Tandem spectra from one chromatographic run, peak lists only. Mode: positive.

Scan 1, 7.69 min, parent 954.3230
(81.0679, 566),(95.0843, 454),(148.9903, 519),(207.0304, 513),(223.0614, 539),(281.0510, 513),(331.1033, 460),(339.1609, 638),(353.2995, 454),(355.0732, 710),(533.3770, 671),(551.3193, 480),(599.4955, 894),(600.5024, 999),(643.4786, 572),(672.4952, 525),(673.4471, 546),(938.7562, 506)

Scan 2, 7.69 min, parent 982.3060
(73.0484, 35),(207.0333, 120),(221.0821, 49),(223.0647, 61),(266.9956, 222),(267.9982, 95),(281.0537, 277),(282.0517, 60),(341.0159, 395),(342.0226, 102),(343.0252, 39),(355.0699, 999),(356.0706, 317),(357.0715, 171),(371.1024, 98),(429.0905, 230),(430.0846, 104),(445.1240, 47)

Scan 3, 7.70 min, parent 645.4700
(109.0982, 454),(141.1145, 454),(148.0897, 440),(178.0936, 328),(237.0526, 238),(309.2453, 293),(360.2446, 517),(361.3201, 328),(365.2899, 259),(400.9843, 293),(573.5232, 293),(574.1476, 279),(586.5264, 348),(604.5729, 356),(626.4641, 238),(629.6093, 545),(643.5193, 999),(643.8009, 251)

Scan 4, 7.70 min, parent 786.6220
(86.0957, 55),(124.9982, 52),(184.0737, 999),(185.0746, 33)

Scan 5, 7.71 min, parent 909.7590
(121.0994, 89),(135.0900, 103),(221.0855, 138),(281.0508, 122),(283.2631, 999),(284.2706, 130),(341.0202, 160),(355.0663, 541),(357.0627, 99),(415.0346, 214),(429.0930, 93),(430.0886, 171),(460.9628, 86),(490.0535, 112),(563.0846, 88),(601.5293, 144),(613.4826, 104),(653.4758, 88)

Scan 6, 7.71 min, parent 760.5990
(86.0993, 66),(107.0854, 20),(125.0013, 62),(184.0743, 999),(185.0764, 91),(341.0185, 21),(355.0675, 44),(565.3580, 22),(720.6602, 22),(760.6046, 127)

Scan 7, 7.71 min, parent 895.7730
(235.0930, 454),(357.0555, 887),(380.0867, 289),(489.3370, 385),(501.4240, 540),(525.3924, 310),(525.4536, 397),(596.4845, 353),(599.4867, 912),(599.5086, 909),(600.4910, 315),(613.4896, 404),(614.4885, 556),(615.4934, 486),(617.5178, 358),(718.5576, 395),(757.0284, 999),(850.6803, 443)

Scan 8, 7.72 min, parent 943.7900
(97.0623, 458),(245.2332, 357),(277.2234, 415),(297.2392, 338),(314.2789, 714),(337.1671, 463),(337.2773, 999),(338.2810, 582),(339.1736, 333),(339.2976, 719),(352.2536, 333),(387.2061, 367),(393.2475, 367),(411.2101, 526),(631.4445, 357),(864.4235, 579),(925.6824, 357),(941.7334, 454)

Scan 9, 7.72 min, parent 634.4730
(262.2530, 62),(263.2043, 62),(265.2498, 77),(283.2624, 768),(321.2420, 60),(337.2781, 516),(339.2889, 999),(340.2975, 165),(401.9850, 99),(415.0247, 322),(460.9626, 235),(536.9423, 106),(543.4858, 88),(593.4537, 70),(599.4981, 60),(601.5092, 128),(601.5485, 61),(617.5221, 73)

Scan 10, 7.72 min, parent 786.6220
(86.0967, 67),(125.0002, 44),(184.0740, 999),(185.0748, 43)

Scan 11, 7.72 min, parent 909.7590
(223.0601, 196),(283.2626, 999),(284.2632, 339),(285.2670, 198),(355.0728, 260),(379.2764, 124),(400.9869, 113),(429.0921, 121),(475.0065, 139),(478.1473, 111),(563.0460, 198),(563.0853, 110),(595.4888, 129),(613.4736, 381),(614.4827, 113),(630.4692, 175),(631.4883, 118),(653.4560, 257)

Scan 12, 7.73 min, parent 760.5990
(86.0967, 84),(125.0028, 31),(184.0744, 999),(185.0803, 50)

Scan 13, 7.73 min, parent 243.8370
(116.9516, 44),(119.0901, 54),(124.0877, 999),(147.1165, 26),(148.0885, 42),(148.1678, 24),(149.1259, 42),(165.1196, 102),(166.0966, 76),(168.0710, 30),(185.0850, 30),(205.0516, 32),(207.0282, 43),(207.1408, 25),(225.0374, 34),(230.1409, 31)

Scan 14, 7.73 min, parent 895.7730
(225.0914, 329),(261.2150, 551),(356.0683, 329),(387.1481, 300),(427.3939, 372),(485.3503, 464),(521.4412, 406),(581.4571, 348),(599.5104, 999),(600.5046, 377),(601.5223, 377),(613.5007, 371),(614.4824, 323),(615.4940, 851),(616.5223, 614),(617.5013, 639),(878.7349, 494),(879.6777, 346)

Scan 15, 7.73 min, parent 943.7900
(95.0835, 999),(125.1317, 390),(221.0792, 376),(227.0228, 869),(275.1986, 609),(313.2686, 479),(314.2825, 431),(340.2978, 379),(375.2895, 383),(385.2074, 540),(437.9306, 472),(493.4066, 356),(524.3356, 370),(600.5245, 534),(601.5135, 691),(649.8246, 507),(845.6664, 383),(909.7062, 459)

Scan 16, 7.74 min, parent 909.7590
(221.0887, 262),(231.1699, 184),(281.0539, 166),(283.2565, 999),(284.2676, 313),(284.2802, 183),(305.9793, 264),(305.9975, 166),(320.2567, 247),(337.2499, 214),(341.2088, 211),(430.0806, 199),(499.3958, 163),(501.3927, 196),(550.0169, 169),(597.4785, 295),(613.5084, 430),(630.4761, 160)

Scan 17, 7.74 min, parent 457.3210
(59.9740, 226),(287.0329, 400),(326.9783, 799),(385.3167, 999),(400.9868, 812),(416.0265, 306),(419.9984, 746)

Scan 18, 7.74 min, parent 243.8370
(124.0861, 999),(125.0705, 31),(132.9444, 95),(135.1200, 76),(148.0836, 63),(161.1319, 74),(184.1977, 60),(189.1066, 78),(189.1166, 35),(189.1665, 52),(201.0447, 33),(206.1368, 129),(225.0424, 53)

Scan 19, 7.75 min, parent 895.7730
(110.0995, 309),(269.0017, 413),(401.3356, 380),(501.3790, 318),(533.2770, 327),(599.4973, 607),(600.4768, 436),(613.4891, 427),(615.4943, 999),(615.5193, 838),(617.5112, 280),(619.4891, 356),(690.5991, 304),(848.5763, 332),(877.7400, 261),(878.7057, 261),(878.7465, 361),(879.7521, 479)

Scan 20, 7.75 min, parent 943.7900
(126.1032, 285),(171.0058, 480),(177.1723, 538),(263.2350, 281),(311.2606, 338),(337.2773, 999),(339.1616, 269),(339.2667, 337),(340.3033, 385),(340.3599, 257),(408.2250, 285),(490.3537, 262),(507.4270, 309),(563.3499, 619),(594.5217, 271),(649.4262, 254),(678.4849, 285),(687.5270, 404)

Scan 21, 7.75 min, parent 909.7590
(79.0529, 310),(223.0647, 251),(262.0566, 259),(283.2533, 311),(283.2660, 999),(283.3249, 350),(284.2686, 370),(331.2423, 231),(331.2722, 358),(361.0123, 318),(571.2748, 207),(597.4686, 218),(599.4705, 267),(615.4730, 211),(653.4647, 259),(654.4851, 199),(655.5006, 298),(862.6287, 346)

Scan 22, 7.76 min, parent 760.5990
(86.0985, 46),(124.9995, 77),(184.0738, 999),(185.0726, 27),(185.0866, 23),(760.5893, 255)

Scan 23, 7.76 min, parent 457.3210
(189.0054, 448),(326.9647, 897),(337.0931, 550),(341.0224, 999),(400.9656, 746),(400.9864, 983),(415.1910, 428)

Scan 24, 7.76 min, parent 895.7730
(226.2229, 439),(261.2150, 348),(447.3613, 492),(537.1978, 742),(538.9742, 386),(580.1699, 674),(599.4901, 348),(599.5271, 310),(600.1343, 999),(601.5165, 818),(613.4851, 606),(615.5185, 500),(616.4548, 476),(617.4670, 689),(617.5118, 831),(748.4327, 545),(823.7055, 363),(878.9733, 462)

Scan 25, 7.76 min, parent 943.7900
(179.1905, 432),(185.0010, 303),(191.0380, 735),(197.1945, 342),(261.2230, 367),(283.0587, 548),(313.2797, 419),(314.2802, 445),(337.2746, 785),(375.2924, 999),(454.3622, 290),(575.5240, 316),(631.4943, 348),(652.4520, 277),(675.4475, 329),(682.3602, 322),(924.7459, 297),(943.8031, 453)

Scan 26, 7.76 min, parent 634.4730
(111.1190, 96),(163.1056, 102),(187.1297, 86),(189.1535, 105),(247.2397, 89),(283.2730, 77),(325.2650, 104),(337.2704, 700),(338.2682, 168),(339.2878, 999),(340.2887, 124),(365.2735, 97),(367.1387, 73),(475.0080, 94),(601.5061, 203),(601.5365, 242),(602.4933, 186),(602.5247, 185)

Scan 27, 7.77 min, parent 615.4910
(313.2710, 7),(337.2737, 5),(359.2561, 10),(577.4316, 5),(615.4967, 999)

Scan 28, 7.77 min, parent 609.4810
(149.0501, 157),(173.1054, 62),(209.0968, 73),(221.0872, 105),(266.9995, 156),(279.1746, 203),(280.1717, 170),(281.0535, 168),(313.2789, 192),(337.2723, 329),(338.2726, 76),(355.0720, 999),(356.0712, 240),(357.0702, 71),(575.5031, 358),(576.4834, 88),(591.4755, 230),(592.4764, 95)

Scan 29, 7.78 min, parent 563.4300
(107.0833, 109),(129.0717, 119),(131.0496, 999),(131.0919, 83),(133.0623, 108),(135.1219, 140),(145.0629, 252),(145.0785, 96),(146.0684, 77),(157.0670, 241),(161.1363, 94),(171.0824, 271),(183.0792, 349),(197.0898, 177),(210.1015, 122),(261.1574, 109),(279.1755, 322),(280.1780, 114)

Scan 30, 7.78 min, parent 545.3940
(161.1337, 13),(245.2213, 11),(262.2542, 59),(264.2778, 24),(276.2633, 29),(276.2779, 5),(290.2911, 19),(341.0172, 13),(342.2233, 11),(350.3197, 24),(371.3863, 8),(400.9763, 26),(403.3757, 17),(460.9529, 15),(491.1118, 13),(501.2808, 24),(515.3552, 35),(545.3997, 999)

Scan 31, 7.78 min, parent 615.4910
(177.1036, 5),(359.2541, 13),(615.4969, 999)

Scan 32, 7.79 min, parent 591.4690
(97.0661, 156),(109.1023, 118),(129.0767, 171),(131.0501, 580),(157.0657, 690),(171.0831, 325),(183.0831, 601),(197.0918, 156),(209.0965, 365),(223.1058, 388),(237.1295, 205),(279.1751, 999),(295.1642, 147),(313.2703, 414),(335.2633, 269),(337.2592, 133),(573.4929, 253),(591.4655, 505)

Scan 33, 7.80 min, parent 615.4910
(615.4968, 999)

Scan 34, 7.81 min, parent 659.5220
(96.0879, 46),(149.1293, 38),(217.1559, 24),(239.1323, 44),(254.2588, 26),(271.0731, 34),(282.2869, 36),(313.2774, 33),(337.2757, 48),(339.2828, 21),(376.2687, 27),(378.2650, 23),(411.2033, 25),(576.4880, 22),(607.3896, 27),(617.5168, 27),(650.4417, 35),(659.5198, 999)

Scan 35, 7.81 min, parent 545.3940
(107.0844, 208),(232.2210, 147),(262.2629, 999),(262.9926, 101),(263.0292, 66),(276.2564, 309),(277.2761, 274),(280.2643, 183),(369.3399, 101),(439.3365, 76),(458.3005, 223),(465.9874, 223),(466.9949, 264),(507.2593, 91),(527.4777, 96),(528.5068, 416),(541.7374, 66)

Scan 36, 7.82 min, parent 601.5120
(95.0868, 19),(111.1188, 15),(121.0689, 19),(148.1190, 13),(159.1133, 14),(165.1668, 24),(221.1842, 13),(233.2236, 20),(247.2382, 32),(263.2387, 28),(265.2508, 72),(266.2437, 14),(339.2887, 12),(447.4178, 16),(510.4829, 14),(527.4657, 24),(545.4943, 15),(601.5176, 999)

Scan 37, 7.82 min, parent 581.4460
(81.0751, 180),(105.0695, 766),(133.0659, 200),(133.0858, 173),(145.0584, 230),(147.0647, 182),(147.1158, 199),(171.0892, 359),(195.1282, 165),(197.0971, 202),(197.1300, 233),(199.1091, 167),(211.1443, 252),(279.1675, 827),(279.1847, 435),(563.4474, 999),(563.4793, 212),(564.4499, 746)

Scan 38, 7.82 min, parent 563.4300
(95.0838, 353),(129.0720, 358),(131.0509, 999),(135.1157, 184),(143.0828, 476),(157.0662, 448),(169.0656, 603),(171.0710, 146),(183.0775, 742),(197.0967, 217),(199.1078, 192),(207.1090, 169),(223.1119, 156),(225.0545, 169),(279.1779, 588),(295.1666, 281),(441.8084, 166),(442.8137, 153)

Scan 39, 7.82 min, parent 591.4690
(93.0731, 118),(109.1033, 107),(119.0788, 151),(131.0509, 999),(135.1219, 471),(137.1311, 161),(145.0658, 323),(157.0638, 212),(171.0802, 262),(183.0810, 567),(209.0884, 240),(223.1138, 387),(237.1322, 141),(261.2131, 128),(279.1740, 973),(313.2756, 186),(337.2701, 221),(591.4763, 570)

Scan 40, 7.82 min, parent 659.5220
(153.0280, 24),(181.0175, 28),(246.1473, 25),(263.2379, 34),(314.2733, 24),(321.2389, 31),(329.0981, 27),(331.2596, 37),(337.1743, 41),(337.2646, 34),(339.3020, 25),(377.2771, 29),(509.4587, 24),(563.3171, 30),(579.3698, 31),(649.4243, 25),(649.4427, 25),(659.5229, 999)

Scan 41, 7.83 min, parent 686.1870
(73.0448, 40),(207.0317, 146),(223.0612, 205),(266.9977, 174),(268.9872, 43),(281.0516, 509),(282.0524, 221),(283.0517, 97),(341.0194, 105),(342.0208, 54),(355.0700, 999),(356.0682, 295),(357.0686, 184),(358.0753, 31),(371.1034, 56),(429.0910, 162),(430.0836, 71),(431.0829, 42)

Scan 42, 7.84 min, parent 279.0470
(131.0486, 372),(133.0704, 154),(145.0564, 163),(157.0685, 235),(168.0518, 190),(169.0580, 111),(171.0864, 478),(181.0568, 117),(181.0689, 154),(183.0804, 335),(185.0982, 131),(188.1048, 126),(193.0966, 161),(197.0939, 127),(201.0455, 999),(209.0961, 358),(210.1026, 310),(223.1149, 355)

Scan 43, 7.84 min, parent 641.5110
(221.1356, 6),(249.1320, 6),(264.2688, 23),(279.1805, 9),(282.2785, 16),(283.2871, 7),(300.2849, 9),(301.2907, 6),(313.2785, 6),(318.3043, 12),(359.2644, 7),(361.2778, 6),(604.5922, 13),(622.5909, 23),(622.6166, 48),(623.6136, 34),(639.4960, 10),(641.5122, 999)

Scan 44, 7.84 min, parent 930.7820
(313.2712, 484),(327.2744, 169),(337.2629, 210),(337.2786, 176),(338.2829, 307),(339.2889, 184),(341.2928, 201),(373.1898, 215),(423.3008, 161),(489.4576, 193),(599.4962, 521),(613.4775, 222),(615.4963, 999),(617.5107, 165),(649.4374, 209),(649.4640, 296),(699.4443, 244),(772.6238, 169)

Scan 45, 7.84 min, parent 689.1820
(207.0349, 73),(209.0273, 105),(224.0683, 66),(267.0017, 162),(268.9966, 186),(281.0501, 399),(281.0668, 76),(282.0549, 190),(283.0427, 213),(283.0595, 62),(284.0445, 94),(343.0075, 101),(355.0689, 670),(356.0693, 556),(357.0674, 999),(358.0674, 243),(371.0839, 69),(432.0849, 77)

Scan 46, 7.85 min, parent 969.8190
(262.2282, 341),(313.2806, 366),(355.0733, 516),(476.9932, 350),(533.4271, 292),(577.5097, 625),(615.4483, 583),(658.5106, 358),(672.5175, 266),(673.5361, 999),(687.4921, 490),(687.5267, 382),(715.5052, 333),(765.5396, 458),(909.6727, 316),(952.3693, 441),(967.7267, 350),(967.7644, 402)

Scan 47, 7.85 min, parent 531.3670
(95.0888, 493),(162.0650, 154),(179.0841, 196),(262.2563, 196),(276.2704, 236),(313.1363, 88),(326.9271, 169),(328.9545, 466),(340.1238, 107),(402.8019, 256),(449.7954, 283),(467.5173, 331),(493.2936, 88),(513.4590, 999)

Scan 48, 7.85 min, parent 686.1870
(73.0446, 32),(207.0316, 93),(208.0347, 29),(223.0618, 119),(266.9988, 245),(267.9997, 35),(281.0511, 362),(282.0489, 49),(283.0526, 32),(341.0195, 81),(342.0142, 25),(355.0685, 999),(356.0699, 347),(357.0677, 150),(358.0666, 25),(371.1021, 94),(372.1031, 23),(429.0899, 54)

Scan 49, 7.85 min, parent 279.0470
(109.1032, 143),(116.0633, 123),(131.0486, 375),(145.0700, 116),(157.0640, 227),(170.0720, 152),(171.0765, 235),(181.0619, 110),(181.1032, 109),(183.0800, 554),(201.0459, 999),(202.0437, 130),(209.0941, 147),(223.1111, 401)

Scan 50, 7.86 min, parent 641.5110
(221.0958, 7),(264.2831, 8),(266.2592, 14),(278.1613, 9),(279.0877, 7),(282.2829, 12),(298.1940, 7),(337.2673, 9),(340.3542, 8),(359.2518, 12),(360.2585, 10),(411.1899, 10),(523.4387, 10),(622.6199, 68),(623.6094, 21),(623.6341, 18),(624.6216, 8),(641.5107, 999)

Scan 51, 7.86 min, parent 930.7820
(149.1367, 359),(158.9962, 284),(285.1267, 413),(303.0572, 196),(313.2258, 233),(313.2706, 737),(315.2115, 191),(318.1233, 227),(337.2764, 999),(477.2487, 225),(514.8640, 308),(575.4965, 174),(600.4981, 397),(615.4945, 711),(633.5023, 176),(649.4337, 209),(719.4320, 238),(915.6992, 344)

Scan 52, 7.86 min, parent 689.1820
(207.0316, 256),(209.0275, 87),(223.0594, 155),(225.0604, 90),(266.9955, 200),(267.9976, 74),(268.9962, 229),(281.0345, 69),(281.0518, 202),(282.0521, 206),(283.0487, 219),(284.0488, 104),(342.0280, 110),(355.0713, 441),(356.0702, 688),(357.0680, 999),(358.0593, 100),(358.0764, 173)

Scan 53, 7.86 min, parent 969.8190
(247.0952, 421),(261.2154, 842),(339.1583, 705),(351.2415, 509),(351.2679, 490),(353.2250, 617),(353.2674, 921),(601.4965, 803),(618.4843, 774),(619.4354, 480),(619.5272, 980),(673.5559, 774),(675.5890, 431),(680.6781, 637),(729.5355, 999),(900.3439, 509),(909.7399, 490),(967.7687, 421)

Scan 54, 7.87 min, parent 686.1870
(73.0473, 42),(207.0324, 113),(223.0616, 109),(266.9968, 189),(267.9985, 47),(268.9947, 41),(281.0495, 310),(282.0527, 88),(283.0558, 43),(341.0164, 56),(355.0693, 999),(356.0716, 299),(357.0671, 164),(358.0707, 33),(371.0992, 75),(429.0882, 97),(430.0919, 51),(431.0862, 36)

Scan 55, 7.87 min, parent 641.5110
(72.9736, 9),(191.0831, 10),(234.0948, 11),(269.1564, 12),(279.1694, 16),(282.3020, 16),(298.2694, 12),(300.2883, 17),(337.2709, 31),(359.2570, 28),(360.2602, 16),(604.5989, 12),(607.5988, 11),(622.6034, 72),(623.6089, 19),(626.6046, 11),(639.4875, 25),(641.5102, 999)

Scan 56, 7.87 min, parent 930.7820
(261.2173, 204),(264.2422, 222),(279.2298, 292),(313.2752, 404),(337.1767, 266),(337.2709, 999),(394.1739, 396),(413.1874, 438),(423.3589, 224),(599.4801, 183),(599.5084, 452),(600.5007, 256),(601.5492, 239),(613.4919, 181),(615.5001, 276),(616.5101, 316),(617.4972, 209),(675.4348, 187)

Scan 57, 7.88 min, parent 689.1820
(207.0352, 139),(208.0343, 103),(223.0648, 229),(225.0589, 121),(267.0017, 240),(267.9944, 132),(281.0373, 98),(281.0503, 450),(282.0502, 258),(283.0378, 88),(283.0512, 303),(355.0685, 739),(356.0703, 500),(357.0677, 999),(358.0685, 512),(359.0644, 98),(373.0951, 178),(431.0939, 151)

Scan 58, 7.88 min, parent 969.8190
(147.0599, 589),(276.2773, 568),(287.1222, 463),(306.2825, 999),(309.1032, 537),(353.2583, 494),(356.0705, 452),(535.3413, 558),(573.5021, 484),(597.5010, 537),(599.5151, 494),(618.4770, 473),(649.4416, 431),(672.5251, 568),(673.4251, 410),(673.5349, 610),(689.4619, 421),(933.4174, 768)

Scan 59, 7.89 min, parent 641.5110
(111.0855, 32),(133.0920, 8),(264.2720, 12),(265.2662, 8),(276.1470, 14),(282.2729, 15),(300.2845, 20),(360.2510, 13),(412.2214, 9),(535.9899, 7),(537.9510, 10),(604.6001, 8),(622.6113, 89),(623.4894, 8),(623.6193, 59),(624.6473, 12),(639.4985, 23),(641.5080, 999)

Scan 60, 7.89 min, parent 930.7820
(170.9957, 514),(200.9676, 743),(337.2620, 667),(339.1796, 387),(373.1976, 999),(377.3182, 392),(385.1880, 514),(411.0806, 412),(502.3584, 560),(523.4368, 438),(597.5009, 387),(599.4708, 382),(600.5061, 530),(615.4783, 371),(616.4986, 551),(649.4354, 698),(649.5153, 428),(673.4189, 690)

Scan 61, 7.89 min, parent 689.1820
(207.0312, 194),(223.0660, 116),(224.0754, 73),(225.0622, 71),(266.9975, 74),(267.9998, 71),(268.9954, 82),(281.0527, 493),(282.0526, 218),(283.0489, 370),(284.0507, 104),(355.0721, 424),(356.0717, 402),(357.0658, 999),(358.0671, 272),(359.0669, 84),(429.0970, 105),(431.0875, 183)

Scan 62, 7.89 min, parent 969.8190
(269.1718, 356),(307.1826, 388),(352.2386, 172),(353.2256, 261),(451.3251, 197),(467.3681, 216),(543.4155, 369),(564.3464, 356),(577.5239, 204),(583.4417, 267),(615.4910, 344),(639.4940, 953),(673.5486, 293),(687.5005, 999),(688.5331, 255),(806.5377, 185),(825.5737, 299),(900.7566, 280)

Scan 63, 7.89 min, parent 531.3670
(121.9087, 240),(155.0336, 660),(186.9415, 370),(251.1719, 999),(251.2195, 242),(252.2224, 242),(264.1913, 870),(294.2958, 645),(316.8112, 208),(359.7881, 451),(378.3112, 757),(404.7914, 951),(407.2016, 628),(489.3479, 935),(514.1063, 290),(514.2019, 935)

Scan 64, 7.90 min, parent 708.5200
(439.2021, 25),(495.2657, 364),(496.2676, 115),(551.3290, 796),(552.3301, 284),(553.3365, 45),(607.3898, 999),(608.3953, 477),(609.3925, 73),(609.4196, 29),(663.4532, 873),(664.4581, 499),(665.4558, 144),(669.4600, 44),(708.5168, 25)

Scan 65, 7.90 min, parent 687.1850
(207.0317, 181),(223.0641, 211),(224.0656, 50),(225.0568, 74),(266.9988, 166),(268.9973, 49),(281.0510, 619),(282.0521, 174),(283.0519, 87),(341.0213, 125),(355.0692, 999),(356.0710, 418),(357.0498, 55),(357.0668, 137),(358.0768, 65),(371.0981, 52),(429.0865, 132),(430.0851, 56)

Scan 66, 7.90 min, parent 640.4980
(199.1488, 13),(300.2966, 20),(337.2681, 21),(359.2532, 40),(360.2632, 8),(614.3642, 8),(622.6093, 30),(623.6201, 22),(640.4976, 999)

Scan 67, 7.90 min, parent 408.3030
(81.0711, 201),(136.0829, 193),(155.0915, 212),(157.0957, 236),(173.0966, 252),(187.1113, 526),(188.1191, 815),(199.1475, 198),(211.1487, 311),(237.1172, 268),(251.1786, 231),(281.1895, 405),(282.1977, 695),(283.2061, 999),(284.2139, 405),(291.2102, 225),(393.3167, 829),(394.3151, 260)

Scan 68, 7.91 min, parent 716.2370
(207.0328, 329),(237.0799, 359),(238.0804, 139),(239.0763, 139),(281.0481, 560),(282.0506, 125),(341.0101, 192),(341.0254, 217),(342.0165, 155),(355.0674, 999),(356.0485, 111),(356.0693, 369),(357.0675, 121),(357.0847, 110),(371.1023, 223),(429.0915, 415),(430.1007, 204),(432.0685, 118)

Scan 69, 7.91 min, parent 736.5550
(94.0648, 121),(104.1117, 175),(184.0701, 321),(184.0830, 180),(250.2577, 141),(262.2388, 289),(262.2558, 999),(263.2532, 268),(300.9902, 110),(344.2180, 116),(403.1840, 141),(498.3789, 161),(544.5782, 155),(574.5588, 138),(575.5554, 116),(650.9564, 138),(661.4158, 121),(707.5862, 113)

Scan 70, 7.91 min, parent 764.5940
(74.0941, 107),(102.1276, 999),(103.1311, 64),(225.0495, 64),(227.0441, 66),(265.2519, 53),(281.0482, 69),(282.0490, 57),(284.0536, 79),(285.0464, 217),(435.3229, 60),(458.2363, 68),(467.3537, 130),(496.0271, 53),(609.4257, 64),(615.3410, 99),(645.9045, 66),(685.4402, 280)

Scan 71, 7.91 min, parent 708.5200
(495.2654, 299),(496.2701, 80),(551.3274, 588),(552.3320, 197),(553.3383, 52),(607.3910, 999),(608.3941, 402),(609.3987, 97),(663.4545, 854),(664.4584, 401),(665.4561, 101),(669.4659, 36)

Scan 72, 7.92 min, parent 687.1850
(73.0476, 64),(207.0322, 329),(223.0632, 258),(224.0607, 108),(225.0422, 72),(267.0039, 142),(268.0011, 61),(268.9929, 59),(281.0515, 819),(282.0489, 352),(283.0488, 197),(341.0168, 102),(355.0695, 999),(356.0696, 470),(357.0691, 376),(429.0876, 192),(430.0887, 115),(431.0865, 128)

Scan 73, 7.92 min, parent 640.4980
(282.2726, 13),(303.2320, 13),(337.2776, 29),(359.2555, 68),(622.6102, 34),(622.6392, 11),(623.6170, 22),(640.4990, 999)

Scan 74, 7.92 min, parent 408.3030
(133.0987, 345),(145.1026, 317),(171.0845, 397),(173.0957, 921),(181.1049, 480),(187.1089, 946),(188.1172, 999),(189.1172, 888),(221.1313, 301),(244.1766, 273),(251.1822, 464),(256.1908, 329),(267.1761, 317),(283.2013, 388),(376.3179, 420),(393.3066, 396),(393.3227, 366),(394.3224, 451)

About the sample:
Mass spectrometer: Xevo TQ MS
Sample: run type: blank
Title: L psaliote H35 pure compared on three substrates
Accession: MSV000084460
